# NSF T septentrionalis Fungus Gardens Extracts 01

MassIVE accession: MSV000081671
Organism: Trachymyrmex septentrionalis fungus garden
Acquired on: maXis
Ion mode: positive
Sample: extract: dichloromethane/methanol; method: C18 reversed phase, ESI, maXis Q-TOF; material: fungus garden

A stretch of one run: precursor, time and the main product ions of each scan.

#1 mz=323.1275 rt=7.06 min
{177.021, 127} {179.040, 38} {204.043, 48} {217.051, 39} {219.064, 1000} {220.067, 165} {237.074, 71} {253.067, 38} {281.121, 27} {323.126, 36}

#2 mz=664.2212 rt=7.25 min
{219.063, 173} {241.194, 72} {323.129, 1000} {324.133, 333} {345.107, 141} {397.094, 70} {661.238, 69} {661.457, 79} {662.288, 63} {662.315, 59}

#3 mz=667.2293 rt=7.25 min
{207.140, 100} {219.065, 304} {323.127, 1000} {324.131, 437} {345.110, 222} {361.073, 91} {367.101, 94} {397.093, 97} {665.402, 91} {665.449, 118}

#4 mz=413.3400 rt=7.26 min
{213.162, 921} {215.139, 544} {226.165, 493} {253.029, 460} {255.172, 637} {256.181, 758} {257.191, 502} {257.230, 637} {361.070, 1000} {397.097, 860}

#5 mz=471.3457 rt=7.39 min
{191.180, 916} {218.166, 786} {227.176, 1000} {234.142, 636} {242.165, 727} {249.151, 870} {293.146, 656} {367.140, 1000} {413.299, 636} {471.352, 857}

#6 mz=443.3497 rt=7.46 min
{173.093, 433} {243.205, 335} {283.259, 1000} {295.207, 341} {340.326, 341} {341.322, 473} {343.255, 564} {425.339, 473} {427.357, 398} {440.407, 390}

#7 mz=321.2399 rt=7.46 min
{191.036, 173} {191.096, 197} {207.182, 156} {219.066, 1000} {251.084, 156} {273.208, 192} {277.084, 190} {291.096, 205} {295.102, 222} {306.092, 214}

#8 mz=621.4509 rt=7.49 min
{313.210, 369} {437.347, 323} {519.241, 293} {529.229, 388} {540.018, 365} {545.219, 1000} {573.213, 363} {605.236, 989} {606.234, 335} {619.385, 424}

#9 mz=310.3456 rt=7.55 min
{187.150, 153} {193.156, 63} {195.185, 64} {262.058, 64} {295.179, 105} {310.347, 1000}

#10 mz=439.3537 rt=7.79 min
{213.166, 355} {215.178, 531} {243.070, 1000} {244.073, 265} {245.159, 313} {253.173, 220} {257.227, 226} {275.093, 267} {317.191, 255} {347.124, 297}

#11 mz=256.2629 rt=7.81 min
{186.185, 119} {241.102, 77} {256.261, 1000}

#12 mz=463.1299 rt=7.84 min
{192.182, 139} {223.064, 290} {225.045, 355} {226.042, 216} {227.038, 238} {227.188, 123} {281.050, 219} {299.059, 1000} {300.059, 227} {301.059, 314}

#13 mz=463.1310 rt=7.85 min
{201.128, 210} {213.158, 235} {224.063, 210} {225.042, 1000} {225.176, 212} {227.018, 214} {285.018, 237} {293.216, 271} {299.058, 214} {300.065, 478}

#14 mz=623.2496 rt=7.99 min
{491.211, 695} {492.212, 553} {502.232, 348} {525.246, 326} {536.238, 1000} {551.264, 753} {552.270, 924} {563.225, 522} {564.228, 357} {623.244, 890}

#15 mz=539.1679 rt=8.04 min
{223.133, 50} {251.139, 49} {251.185, 48} {270.089, 1000} {271.092, 115} {311.246, 47} {342.113, 54} {382.206, 58} {429.330, 48} {481.289, 103}

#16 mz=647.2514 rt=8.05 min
{219.066, 574} {220.067, 183} {269.193, 236} {281.113, 202} {307.097, 360} {311.128, 313} {323.125, 1000} {324.135, 259} {335.134, 203} {521.257, 258}

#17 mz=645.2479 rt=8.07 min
{207.098, 40} {219.065, 677} {220.065, 85} {307.093, 43} {311.129, 81} {323.127, 1000} {324.135, 259} {335.126, 47} {554.231, 42} {593.461, 38}

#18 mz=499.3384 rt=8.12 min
{197.117, 21} {255.218, 18} {340.270, 18} {386.308, 18} {406.113, 19} {478.335, 19} {481.332, 45} {497.288, 25} {497.358, 47} {499.339, 1000}

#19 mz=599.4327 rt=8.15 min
{219.107, 54} {319.194, 250} {337.203, 1000} {338.209, 259} {339.202, 55} {355.212, 200} {356.217, 74} {360.217, 61} {383.183, 43} {447.355, 57}

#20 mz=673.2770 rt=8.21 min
{179.033, 330} {233.080, 424} {267.125, 321} {269.078, 156} {283.097, 403} {323.184, 702} {337.143, 1000} {338.143, 199} {471.239, 253} {527.299, 216}

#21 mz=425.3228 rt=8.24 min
{215.151, 441} {222.138, 451} {223.146, 461} {253.198, 1000} {267.170, 853} {271.206, 799} {281.189, 500} {301.214, 539} {345.308, 441} {405.334, 466}

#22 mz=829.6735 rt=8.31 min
{217.194, 494} {223.098, 262} {235.204, 390} {253.217, 473} {465.322, 249} {469.405, 734} {487.413, 1000} {488.406, 236} {505.422, 544} {826.533, 270}

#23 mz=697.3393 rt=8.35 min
{337.020, 61} {393.089, 79} {525.184, 221} {526.183, 81} {581.242, 1000} {582.246, 366} {637.305, 384} {638.311, 146} {659.286, 396} {660.285, 112}

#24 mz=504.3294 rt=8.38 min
{218.111, 195} {234.109, 211} {236.125, 348} {254.135, 192} {332.178, 180} {392.205, 469} {401.104, 308} {444.301, 475} {445.320, 227} {504.322, 1000}

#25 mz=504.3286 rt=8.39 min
{190.120, 251} {218.117, 200} {236.129, 404} {332.188, 361} {392.209, 220} {444.306, 1000} {445.316, 405} {446.305, 143} {463.320, 178} {504.326, 621}

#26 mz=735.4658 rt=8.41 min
{207.134, 73} {215.103, 69} {282.234, 71} {351.681, 70} {403.237, 94} {418.320, 78} {547.370, 87} {733.457, 101} {733.515, 73} {735.467, 1000}

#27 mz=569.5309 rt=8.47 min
{205.050, 106} {266.141, 91} {295.194, 90} {317.249, 106} {331.212, 319} {332.218, 102} {551.514, 116} {567.248, 92} {567.366, 122} {569.534, 1000}

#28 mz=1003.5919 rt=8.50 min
{305.073, 21} {438.287, 18} {533.250, 26} {534.247, 21} {591.261, 177} {592.275, 63} {593.274, 1000} {594.276, 437} {595.279, 60} {1000.620, 31}

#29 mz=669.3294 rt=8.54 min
{313.119, 153} {369.186, 512} {370.183, 153} {490.207, 142} {557.193, 188} {605.250, 151} {606.261, 108} {611.420, 112} {613.267, 1000} {614.270, 188}

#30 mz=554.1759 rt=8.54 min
{223.062, 176} {225.044, 367} {281.050, 234} {283.035, 298} {285.009, 495} {299.059, 1000} {355.070, 388} {356.068, 347} {357.064, 225} {359.028, 233}

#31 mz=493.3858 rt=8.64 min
{181.094, 136} {194.210, 162} {223.141, 144} {329.277, 165} {355.225, 228} {362.187, 290} {363.187, 212} {372.807, 138} {395.002, 162} {493.386, 1000}

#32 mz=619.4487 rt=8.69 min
{201.163, 493} {307.173, 287} {441.292, 279} {453.509, 311} {512.339, 295} {557.447, 282} {561.252, 1000} {562.246, 347} {617.399, 517} {617.441, 418}

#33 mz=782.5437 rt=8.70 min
{184.073, 918} {201.037, 227} {320.258, 384} {390.300, 419} {404.315, 183} {582.358, 198} {583.365, 205} {613.368, 236} {764.532, 238} {782.537, 1000}

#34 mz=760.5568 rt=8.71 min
{184.075, 1000} {257.225, 314} {272.258, 485} {273.219, 254} {273.262, 192} {274.248, 182} {275.233, 196} {290.251, 279} {292.264, 250} {546.491, 179}

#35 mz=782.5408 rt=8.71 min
{184.071, 1000} {312.113, 185} {320.253, 268} {390.294, 379} {420.301, 209} {554.329, 244} {582.363, 342} {612.384, 194} {764.525, 174} {782.543, 745}

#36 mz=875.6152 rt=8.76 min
{375.307, 112} {376.303, 85} {377.313, 25} {431.290, 24} {449.300, 1000} {450.304, 310} {451.315, 51} {467.312, 186} {468.316, 40} {873.560, 35}

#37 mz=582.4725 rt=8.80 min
{256.217, 63} {267.173, 63} {282.197, 63} {311.298, 224} {312.215, 70} {360.194, 78} {368.352, 1000} {369.359, 228} {370.352, 85} {563.417, 68}

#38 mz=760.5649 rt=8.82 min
{184.073, 1000} {185.076, 105} {245.228, 141} {257.228, 98} {275.234, 216} {528.479, 158} {547.501, 77} {575.506, 111} {576.498, 81} {760.556, 75}

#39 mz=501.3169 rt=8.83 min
{189.127, 130} {218.181, 118} {231.177, 126} {379.335, 101} {391.331, 160} {409.347, 249} {421.343, 300} {438.349, 149} {439.358, 246} {501.321, 1000}

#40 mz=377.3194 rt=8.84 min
{197.134, 242} {209.127, 205} {225.163, 218} {235.147, 218} {249.165, 271} {250.176, 210} {251.178, 339} {252.186, 240} {276.186, 216} {377.324, 1000}

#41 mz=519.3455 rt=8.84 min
{205.194, 33} {207.137, 35} {216.927, 24} {343.265, 29} {421.373, 29} {459.323, 759} {460.329, 265} {461.332, 127} {489.396, 25} {519.342, 1000}

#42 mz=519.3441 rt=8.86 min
{176.151, 16} {187.043, 15} {240.954, 16} {361.324, 17} {457.340, 17} {459.322, 799} {460.325, 258} {461.334, 54} {477.331, 34} {519.344, 1000}

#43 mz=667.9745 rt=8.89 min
{375.125, 375} {387.237, 302} {389.250, 523} {390.123, 380} {448.300, 367} {647.478, 302} {652.459, 377} {665.298, 1000} {665.459, 560} {666.300, 706}

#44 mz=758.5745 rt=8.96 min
{184.073, 1000} {185.077, 146} {257.227, 197} {274.250, 106} {275.235, 160} {280.265, 111} {286.271, 344} {292.258, 175} {560.499, 121} {575.504, 186}

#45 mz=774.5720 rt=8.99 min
{184.072, 979} {257.224, 887} {273.221, 627} {274.228, 485} {275.230, 509} {286.275, 1000} {290.245, 859} {292.260, 649} {576.498, 625} {577.503, 505}

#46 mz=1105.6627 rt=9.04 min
{410.335, 95} {607.289, 1000} {608.289, 303} {609.286, 138} {681.318, 87} {682.635, 653} {683.650, 198} {691.435, 74} {696.326, 95} {1103.762, 84}

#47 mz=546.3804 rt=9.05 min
{185.078, 124} {209.080, 152} {223.038, 80} {432.230, 116} {434.248, 119} {515.509, 79} {543.422, 88} {544.355, 153} {544.389, 161} {546.375, 1000}

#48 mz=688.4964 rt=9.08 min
{227.126, 721} {397.226, 715} {415.231, 369} {483.365, 1000} {505.338, 441} {563.378, 462} {653.463, 468} {685.470, 427} {685.510, 306} {686.483, 293}

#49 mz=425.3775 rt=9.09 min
{172.994, 411} {187.151, 402} {203.202, 551} {215.180, 1000} {217.197, 604} {245.226, 894} {271.241, 530} {407.372, 589} {409.343, 878} {425.380, 710}

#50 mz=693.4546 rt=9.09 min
{227.127, 37} {437.216, 61} {483.368, 53} {505.352, 114} {506.352, 110} {633.469, 38} {677.444, 41} {691.453, 49} {691.502, 96} {693.455, 1000}

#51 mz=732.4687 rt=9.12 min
{184.073, 127} {306.171, 172} {336.174, 67} {366.192, 68} {491.367, 68} {573.499, 91} {589.558, 68} {672.455, 135} {730.511, 68} {732.471, 1000}

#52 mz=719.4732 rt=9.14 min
{337.140, 62} {437.213, 107} {510.384, 69} {531.370, 148} {575.496, 193} {576.502, 145} {577.520, 89} {716.463, 52} {717.471, 75} {719.471, 1000}

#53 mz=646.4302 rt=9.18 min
{223.098, 287} {280.151, 210} {327.190, 170} {335.086, 238} {532.280, 147} {584.386, 159} {586.402, 179} {644.410, 426} {644.501, 148} {646.423, 1000}

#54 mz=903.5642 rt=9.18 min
{328.213, 254} {575.267, 948} {607.258, 497} {608.257, 343} {625.266, 635} {626.265, 229} {661.297, 681} {662.308, 351} {901.548, 313} {903.569, 1000}

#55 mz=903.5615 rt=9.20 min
{575.263, 950} {576.265, 487} {606.287, 288} {607.258, 580} {608.260, 304} {625.259, 546} {661.301, 857} {662.309, 474} {901.581, 297} {903.570, 1000}

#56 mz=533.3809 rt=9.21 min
{177.052, 139} {206.115, 223} {234.114, 215} {247.170, 157} {339.305, 171} {341.293, 138} {423.329, 136} {455.323, 127} {531.420, 236} {533.376, 1000}

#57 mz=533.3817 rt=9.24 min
{177.052, 633} {178.056, 284} {299.305, 156} {341.291, 303} {345.653, 225} {389.197, 161} {530.372, 205} {531.381, 223} {531.434, 217} {533.384, 1000}

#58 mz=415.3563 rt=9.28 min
{189.019, 375} {199.151, 357} {213.166, 479} {255.215, 289} {256.207, 373} {301.138, 472} {307.004, 211} {395.372, 1000} {413.261, 200} {415.361, 564}

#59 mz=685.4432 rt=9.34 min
{234.220, 140} {297.087, 78} {315.095, 210} {343.093, 119} {375.117, 1000} {376.120, 247} {404.111, 90} {478.335, 82} {683.448, 74} {685.447, 129}

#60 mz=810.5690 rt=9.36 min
{640.406, 67} {666.418, 1000} {667.421, 429} {668.424, 142} {778.545, 52} {792.557, 101} {794.558, 47} {808.540, 55} {808.585, 53} {810.563, 171}
